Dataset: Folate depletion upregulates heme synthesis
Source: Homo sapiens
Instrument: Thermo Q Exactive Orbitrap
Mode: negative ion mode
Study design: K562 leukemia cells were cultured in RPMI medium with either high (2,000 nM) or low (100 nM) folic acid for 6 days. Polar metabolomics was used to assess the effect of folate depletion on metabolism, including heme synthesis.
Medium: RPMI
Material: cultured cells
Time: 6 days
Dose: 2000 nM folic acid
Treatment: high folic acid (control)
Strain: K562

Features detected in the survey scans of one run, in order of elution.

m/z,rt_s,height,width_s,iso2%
260.077,374,1.2e5,23,-
265.056,374,1.1e5,16,-
300.072,375,1.6e5,30,-
345.083,379,2.3e5,21,-
212.056,379,1.3e5,37,-
268.094,383,1.4e5,24,-
186.004,383,8.5e4,57,-
215.067,385,2.5e5,15,-
223.036,387,2.7e5,29,-
146.966,387,2.0e5,15,-
242.078,387,8.1e4,15,-
193.035,390,3.8e5,48,-
157.062,390,1.4e5,15,-
139.051,390,1.1e5,20,-
156.943,390,8.7e4,37,-
283.057,392,6.8e5,10,-
90.971,392,2.9e5,104,-
132.982,392,1.9e5,24,-
364.089,392,1.7e5,10,-
174.992,392,1.7e5,20,-
217.003,392,1.5e5,17,-
299.088,392,1.3e5,9,-
217.083,392,1.1e5,9,-
141.017,392,1.1e5,20,-
231.062,394,2.1e5,9,-
150.017,394,1.9e5,7,-
368.062,394,9.8e4,10,-
349.018,395,1.9e5,6,-
111.020,396,6.5e5,13,-
155.009,396,5.1e5,13,-
154.014,396,4.3e5,11,-
597.121,396,3.8e5,5,-
195.041,396,3.6e5,9,-
157.007,396,3.4e5,6,-
81.760,396,3.3e5,9,-
335.062,396,3.2e5,11,-
241.083,396,2.6e5,9,-
268.022,396,2.5e5,8,-
385.041,396,2.4e5,12,-
334.078,396,2.3e5,11,-
